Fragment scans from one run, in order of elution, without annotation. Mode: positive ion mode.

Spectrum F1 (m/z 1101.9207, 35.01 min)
{"peak_mz": [1001.015,1084.681,1099.852], "intensity": [0.05,0.05,1.00]}

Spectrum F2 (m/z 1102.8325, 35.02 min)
{"peak_mz": [1099.805,1100.847], "intensity": [1.00,0.66]}

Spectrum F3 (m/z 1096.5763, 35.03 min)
{"peak_mz": [419.471,792.352,815.643,844.417,882.814,914.645,915.611,933.062,951.711,959.646,994.532,995.597,996.609,997.694,998.713,999.986,1015.031,1015.845,1016.853,1020.097,1032.800,1059.611,1072.949,1074.217,1075.984,1076.834,1077.534,1078.665,1079.960,1093.983,1095.002], "intensity": [0.02,0.02,0.03,0.03,0.03,0.02,0.02,0.03,0.02,0.02,0.08,0.55,0.48,1.00,0.27,0.24,0.02,0.13,0.03,0.03,0.04,0.02,0.02,0.02,0.24,0.33,0.55,0.19,0.03,0.13,0.06]}

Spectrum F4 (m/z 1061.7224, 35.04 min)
{"peak_mz": [221.209,265.253,275.147,295.350,309.290,311.262,339.335,353.196,383.356,384.471,397.420,425.735,427.365,441.395,453.548,485.301,486.341,514.831,529.318,559.263,573.515,603.591,661.516,665.562,705.468,749.531,753.685,811.720,812.709,841.714,885.769,929.641,973.688,974.646,1017.761,1018.703], "intensity": [0.33,0.33,0.20,0.20,0.46,0.22,0.95,0.31,0.44,0.27,0.46,0.18,0.22,0.41,0.17,0.38,0.16,0.15,0.20,0.34,0.75,0.19,0.53,0.28,0.41,0.31,0.47,0.77,0.24,0.19,0.14,0.45,0.33,0.21,1.00,0.50]}

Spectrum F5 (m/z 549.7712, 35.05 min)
{"peak_mz": [415.054,540.233,540.980,541.635], "intensity": [0.06,1.00,0.26,0.15]}

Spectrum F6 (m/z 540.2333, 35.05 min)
{"peak_mz": [177.089,199.218,221.234,243.144,251.750,265.180,273.816,287.238,309.270,332.846,333.736,339.389,353.268,354.704,355.658,362.297,376.706,383.340,385.274,397.421,398.924,406.329,407.063,414.983,415.951,476.429,496.042,497.058,503.375,517.924,518.769,520.428], "intensity": [0.11,0.09,0.18,0.06,0.16,0.09,0.14,0.03,0.03,0.02,0.03,0.06,0.05,0.08,0.05,0.03,0.04,0.03,0.03,0.03,0.07,0.56,0.23,1.00,0.07,0.02,0.07,0.02,0.02,0.03,0.04,0.06]}

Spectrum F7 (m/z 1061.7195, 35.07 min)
{"peak_mz": [265.146,309.161,311.257,339.244,351.259,353.251,383.290,397.315,441.199,469.386,471.402,485.559,529.400,559.622,573.483,603.560,617.590,647.589,689.767,691.622,705.454,709.782,710.761,749.498,767.680,811.536,812.633,841.918,842.764,930.388,955.687,973.565,974.678,1017.841,1018.738,1043.743], "intensity": [0.40,0.48,0.23,0.92,0.27,0.92,0.53,0.41,0.74,0.26,0.24,1.00,0.57,0.23,0.43,0.33,0.78,0.25,0.21,0.25,0.47,0.27,0.27,0.44,0.38,0.89,0.26,0.54,0.25,0.22,0.40,0.71,0.24,0.91,0.50,0.23]}

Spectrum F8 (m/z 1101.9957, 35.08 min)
{"peak_mz": [1083.029,1099.792], "intensity": [0.03,1.00]}

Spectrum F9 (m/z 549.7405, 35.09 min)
{"peak_mz": [415.002,540.176,540.970,541.623], "intensity": [0.07,1.00,0.21,0.13]}

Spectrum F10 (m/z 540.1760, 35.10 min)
{"peak_mz": [133.154,177.190,199.211,207.882,221.239,229.745,265.280,317.864,339.396,353.248,354.748,362.654,371.044,376.860,377.910,383.318,384.176,385.271,397.387,407.408,415.034,416.016,420.817,496.193,497.020,518.128,520.563,531.470], "intensity": [0.10,0.09,0.07,0.06,0.16,0.17,0.05,0.04,0.04,0.04,0.08,0.03,0.03,0.04,0.02,0.04,0.02,0.02,0.03,0.03,1.00,0.06,0.02,0.05,0.02,0.04,0.05,0.02]}

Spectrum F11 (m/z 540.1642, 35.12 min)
{"peak_mz": [133.127,177.115,221.168,221.850,243.253,265.324,273.800,287.233,309.365,317.943,332.882,339.357,353.331,354.755,362.122,370.816,376.687,377.313,383.279,392.928,397.410,398.872,406.247,406.934,414.841,415.479,496.079,497.045,503.373,517.755,518.668,520.383,521.441,531.501], "intensity": [0.12,0.17,0.20,0.04,0.12,0.14,0.16,0.04,0.06,0.05,0.02,0.07,0.06,0.14,0.03,0.02,0.07,0.03,0.06,0.03,0.03,0.07,0.68,0.20,1.00,0.38,0.10,0.02,0.03,0.04,0.07,0.08,0.03,0.04]}

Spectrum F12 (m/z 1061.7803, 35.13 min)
{"peak_mz": [265.282,293.341,309.286,311.298,339.344,340.311,353.243,355.422,383.366,397.178,425.278,441.186,443.494,485.360,513.419,529.483,557.227,559.744,573.622,647.415,661.635,679.586,691.523,705.635,709.548,723.457,749.545,779.680,811.678,823.389,841.767,842.385,973.553,974.775,1017.723,1018.825], "intensity": [0.51,0.19,0.76,0.29,0.40,0.24,0.49,0.24,0.76,0.29,0.19,0.28,0.35,0.79,0.33,0.79,0.17,0.20,0.36,0.22,0.34,0.33,0.50,0.41,0.26,0.17,0.19,0.33,1.00,0.20,0.18,0.17,0.53,0.18,0.81,0.27]}

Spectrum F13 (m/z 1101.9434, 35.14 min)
{"peak_mz": [1000.917,1098.732,1099.942,1101.929], "intensity": [0.01,0.01,0.24,1.00]}

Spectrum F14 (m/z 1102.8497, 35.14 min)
{"peak_mz": [1099.920,1101.051], "intensity": [1.00,0.83]}

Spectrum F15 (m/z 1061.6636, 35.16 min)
{"peak_mz": [265.152,267.308,293.294,295.231,309.295,337.326,353.377,355.395,383.416,397.153,470.233,471.269,485.505,515.581,529.479,530.503,573.457,617.502,621.530,661.370,665.405,705.424,709.868,735.657,749.374,793.407,811.625,812.677,823.862,867.122,885.682,929.818,973.794,974.788,982.112,1017.646], "intensity": [0.50,0.11,0.22,0.10,0.45,0.20,0.37,0.32,1.00,0.36,0.21,0.27,0.24,0.11,0.38,0.09,0.53,0.27,0.24,0.17,0.24,0.10,0.20,0.18,0.26,0.10,0.69,0.09,0.14,0.10,0.15,0.38,0.49,0.12,0.16,0.35]}

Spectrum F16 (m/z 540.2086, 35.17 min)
{"peak_mz": [133.072,177.209,199.116,229.759,252.283,265.275,309.225,317.811,332.844,339.363,353.346,354.824,355.735,361.924,376.863,383.431,384.401,397.373,398.753,406.292,406.995,415.015,415.978,442.534,495.984,517.914,518.737,520.303], "intensity": [0.09,0.08,0.07,0.22,0.03,0.10,0.04,0.03,0.02,0.04,0.04,0.07,0.03,0.02,0.05,0.02,0.02,0.04,0.06,0.54,0.17,1.00,0.06,0.02,0.04,0.04,0.04,0.05]}

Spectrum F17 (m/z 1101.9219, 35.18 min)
{"peak_mz": [532.065,1083.870,1099.798], "intensity": [0.03,0.03,1.00]}

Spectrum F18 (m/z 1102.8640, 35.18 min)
{"peak_mz": [1099.882,1101.011], "intensity": [0.99,1.00]}

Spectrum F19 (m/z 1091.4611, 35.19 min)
{"peak_mz": [705.610,706.910,794.244,795.485,912.812,992.609,994.083,994.685,1021.678,1022.774,1054.886,1071.024,1072.229,1074.269,1075.758,1088.984,1089.889], "intensity": [0.03,0.03,0.15,0.03,0.03,0.08,0.11,1.00,0.04,0.03,0.02,0.02,0.12,0.08,0.03,0.07,0.02]}

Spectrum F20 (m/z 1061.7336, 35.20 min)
{"peak_mz": [221.130,263.221,265.217,283.233,309.370,337.196,355.325,383.244,384.306,397.205,399.248,425.049,441.360,471.410,485.415,529.418,573.424,603.544,617.510,621.523,647.291,691.345,723.529,750.643,754.624,777.729,778.946,779.793,811.624,841.696,885.760,955.712,973.761,974.820,1017.695,1018.646], "intensity": [0.24,0.17,0.52,0.18,0.47,0.19,0.28,0.26,0.16,0.62,0.20,0.14,0.88,0.36,0.61,0.33,0.41,0.25,0.73,0.16,0.18,0.19,0.34,0.20,0.20,0.27,0.16,0.14,1.00,0.23,0.17,0.41,0.64,0.14,0.60,0.64]}

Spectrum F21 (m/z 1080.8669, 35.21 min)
{"peak_mz": [265.196,309.314,339.358,353.287,383.375,397.242,441.273,485.301,529.226,573.350,705.476,811.640,973.786,999.981,1000.978,1017.787,1061.747,1062.718,1063.765,1064.811], "intensity": [0.04,0.04,0.04,0.05,0.03,0.04,0.03,0.04,0.03,0.02,0.02,0.03,0.02,0.17,0.03,0.02,1.00,0.52,0.24,0.08]}

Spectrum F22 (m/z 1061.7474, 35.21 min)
{"peak_mz": [221.231,263.124,265.061,309.241,339.342,351.258,353.268,355.368,382.801,397.372,399.301,441.426,443.471,485.490,513.588,529.461,531.544,557.430,573.503,617.512,647.489,661.508,705.587,709.534,749.435,779.387,797.737,811.503,841.725,929.723,930.783,955.321,973.675,974.475,1017.735,1018.915], "intensity": [0.33,0.32,0.91,1.00,0.63,0.23,0.67,0.29,0.30,0.53,0.48,0.65,0.22,0.88,0.24,0.79,0.23,0.37,0.72,0.69,0.35,0.27,0.47,0.35,0.48,0.33,0.28,0.86,0.22,0.30,0.48,0.21,0.91,0.36,0.73,0.24]}

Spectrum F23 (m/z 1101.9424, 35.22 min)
{"peak_mz": [532.245,1083.918,1099.816], "intensity": [0.03,0.02,1.00]}

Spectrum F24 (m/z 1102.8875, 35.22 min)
{"peak_mz": [1099.778,1100.973], "intensity": [1.00,0.84]}

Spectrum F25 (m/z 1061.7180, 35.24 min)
{"peak_mz": [221.179,265.217,309.231,353.218,381.201,383.442,397.167,425.452,441.208,443.364,485.296,486.227,487.081,515.458,529.517,573.552,591.323,617.494,647.522,661.410,665.492,705.550,735.486,749.601,777.771,779.685,797.677,811.507,812.587,841.645,869.019,885.934,973.762,974.886,1017.650,1043.578], "intensity": [0.44,0.85,0.70,0.67,0.38,0.73,0.72,0.23,0.40,0.58,0.56,0.22,0.20,0.18,1.00,0.31,0.26,0.20,0.19,0.57,0.41,0.38,0.42,0.40,0.18,0.35,0.55,0.68,0.18,0.22,0.20,0.32,0.82,0.35,0.90,0.21]}

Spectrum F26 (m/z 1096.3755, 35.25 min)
{"peak_mz": [571.957,575.884,633.606,658.479,731.862,799.353,809.585,816.607,844.905,871.855,882.716,914.923,915.703,933.816,944.623,969.923,995.479,996.684,997.689,998.833,999.935,1006.772,1015.224,1015.923,1034.707,1037.928,1058.204,1059.821,1075.948,1076.570,1077.535,1078.763,1079.823,1081.616,1093.746,1094.830], "intensity": [0.02,0.02,0.03,0.03,0.03,0.03,0.05,0.02,0.03,0.02,0.03,0.04,0.04,0.04,0.03,0.02,0.75,0.72,1.00,0.34,0.19,0.05,0.04,0.08,0.03,0.04,0.03,0.03,0.27,0.49,0.98,0.21,0.05,0.02,0.12,0.12]}

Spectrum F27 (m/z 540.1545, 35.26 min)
{"peak_mz": [133.102,177.140,199.191,221.210,243.244,265.316,273.809,309.381,317.775,333.177,339.330,353.318,354.677,377.005,383.386,384.453,397.328,398.929,406.286,407.009,414.981,415.987,420.941,496.145,518.084,520.428,531.426], "intensity": [0.12,0.08,0.06,0.20,0.07,0.06,0.14,0.03,0.06,0.03,0.07,0.06,0.07,0.08,0.04,0.02,0.03,0.06,0.48,0.25,1.00,0.06,0.02,0.05,0.08,0.05,0.04]}

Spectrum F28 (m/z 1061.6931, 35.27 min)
{"peak_mz": [221.184,265.143,309.279,338.753,339.406,353.252,355.401,381.368,383.227,384.369,397.447,441.437,459.375,485.432,515.577,529.391,559.565,573.556,603.519,617.443,661.498,662.316,665.619,735.138,753.633,811.513,812.646,841.658,867.620,885.896,929.463,955.873,973.837,974.827,999.692,1017.779], "intensity": [0.45,0.51,0.55,0.22,0.44,0.51,0.22,0.25,0.44,0.21,0.72,0.43,0.40,0.44,0.31,0.23,0.21,0.40,0.27,0.31,0.33,0.19,0.24,0.26,0.24,1.00,0.25,0.19,0.28,0.42,0.22,0.31,0.54,0.35,0.24,0.45]}

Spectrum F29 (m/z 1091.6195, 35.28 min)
{"peak_mz": [794.289,795.326,912.532,992.715,994.079,994.785,1021.716,1022.802,1045.221,1072.391,1073.515,1074.485,1088.751,1089.702], "intensity": [0.13,0.06,0.02,0.11,0.22,1.00,0.05,0.02,0.02,0.12,0.03,0.11,0.03,0.04]}

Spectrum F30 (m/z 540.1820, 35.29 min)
{"peak_mz": [133.073,177.123,221.121,221.882,229.024,229.769,251.826,265.223,274.335,309.263,339.225,353.272,354.745,376.930,383.342,397.413,398.891,406.444,407.444,414.950,415.935,495.881,496.497,503.499,518.118,520.445], "intensity": [0.09,0.08,0.15,0.02,0.02,0.18,0.18,0.07,0.03,0.03,0.04,0.03,0.08,0.09,0.04,0.02,0.09,0.60,0.04,1.00,0.09,0.03,0.03,0.02,0.06,0.03]}

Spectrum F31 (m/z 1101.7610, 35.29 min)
{"peak_mz": [532.096,1082.885,1083.891,1099.896], "intensity": [0.02,0.02,0.03,1.00]}

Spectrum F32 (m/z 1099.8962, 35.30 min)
{"peak_mz": [844.469,982.042], "intensity": [0.62,1.00]}

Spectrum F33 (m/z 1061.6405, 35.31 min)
{"peak_mz": [221.134,265.317,267.219,309.313,339.358,353.275,383.336,397.381,441.374,443.401,485.399,529.466,559.410,573.412,617.394,618.239,647.491,661.414,679.495,692.503,709.560,736.565,749.495,750.438,753.563,797.541,811.555,812.559,842.732,868.747,885.813,929.668,955.762,971.536,973.589,1017.805], "intensity": [0.44,0.37,0.19,1.00,0.58,0.69,0.42,0.55,0.57,0.18,0.29,0.53,0.51,0.47,0.20,0.19,0.17,0.40,0.20,0.19,0.26,0.19,0.21,0.20,0.41,0.35,0.76,0.22,0.31,0.27,0.17,0.36,0.29,0.20,0.90,0.51]}

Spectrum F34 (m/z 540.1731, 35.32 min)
{"peak_mz": [199.166,221.267,229.790,251.827,265.178,309.272,317.799,332.743,353.321,354.894,362.282,370.704,376.769,383.274,384.366,397.416,398.769,406.264,406.949,415.009,415.943,442.684,476.300,496.170,517.877,518.528,520.430,531.472], "intensity": [0.06,0.15,0.18,0.15,0.06,0.03,0.02,0.02,0.04,0.10,0.03,0.02,0.05,0.04,0.02,0.03,0.07,0.37,0.18,1.00,0.06,0.02,0.02,0.06,0.05,0.05,0.06,0.03]}

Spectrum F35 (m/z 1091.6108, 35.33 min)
{"peak_mz": [406.427,794.268,992.656,993.998,994.780,1021.668,1072.399,1074.065,1074.813,1088.915,1089.868], "intensity": [0.03,0.19,0.08,0.09,1.00,0.03,0.11,0.06,0.04,0.06,0.03]}

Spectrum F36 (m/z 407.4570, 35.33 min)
{"peak_mz": [360.401,361.402], "intensity": [1.00,0.22]}

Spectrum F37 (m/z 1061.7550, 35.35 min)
{"peak_mz": [221.112,265.242,295.082,309.280,339.256,353.262,355.398,383.162,384.082,397.370,399.472,441.357,485.223,515.600,529.422,559.559,573.377,617.439,647.213,661.648,705.652,723.665,724.339,735.458,793.579,797.886,798.606,811.646,812.549,867.541,929.760,973.677,974.487,1017.712,1018.338,1018.970], "intensity": [0.25,0.56,0.33,0.65,0.72,0.78,0.30,0.79,0.19,0.77,0.25,0.29,0.45,0.25,0.67,0.31,0.30,0.34,0.21,0.53,0.39,0.26,0.22,0.21,0.21,0.22,0.22,0.83,0.34,0.23,0.33,1.00,0.23,0.60,0.30,0.21]}

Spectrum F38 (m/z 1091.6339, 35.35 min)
{"peak_mz": [794.216,795.108,912.588,953.534,992.637,993.754,994.692,1021.659,1068.485,1070.781,1071.686,1072.613,1073.753,1074.590,1088.974], "intensity": [0.22,0.04,0.04,0.02,0.09,0.16,1.00,0.06,0.02,0.03,0.05,0.12,0.05,0.04,0.08]}

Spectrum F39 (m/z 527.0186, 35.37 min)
{"peak_mz": [133.074,177.193,207.765,221.279,229.777,243.300,251.725,265.112,273.884,295.784,309.119,317.865,319.677,341.972,353.379,357.204,358.296,362.284,363.930,385.701,386.459,397.165,406.289,407.013,407.983,414.742,415.460,419.474,429.836,483.002,483.882,503.422,504.932,505.688,518.509,520.289], "intensity": [0.15,0.14,0.11,0.24,0.25,0.12,0.12,0.13,0.23,0.04,0.08,0.04,0.13,0.34,0.04,0.14,0.03,0.03,0.19,0.05,0.05,0.03,0.79,0.30,0.03,1.00,0.37,0.05,0.03,0.11,0.05,0.09,0.15,0.03,0.09,0.02]}

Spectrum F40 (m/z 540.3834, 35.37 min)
{"peak_mz": [133.169,199.172,221.261,229.784,243.180,247.188,251.864,265.219,273.750,282.335,309.293,327.240,332.974,339.266,353.317,354.828,367.384,370.971,376.924,383.245,407.423,415.005,415.950,495.799,496.664,503.326,518.033,520.542,521.417,522.350,523.340,529.452,530.104,531.324,532.376,538.388], "intensity": [0.08,0.07,0.17,0.16,0.06,0.03,0.12,0.07,0.11,0.04,0.04,0.04,0.04,0.05,0.05,0.09,0.15,0.03,0.07,0.05,0.06,1.00,0.09,0.08,0.04,0.03,0.07,0.08,0.17,0.08,0.07,0.14,0.11,0.03,0.03,0.03]}

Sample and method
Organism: Halalkaliarchaeum desulfuricum
Acquired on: LTQ XL
Setting: hypersaline lake isolate
Material: archaeal biomass lipid extract
Study: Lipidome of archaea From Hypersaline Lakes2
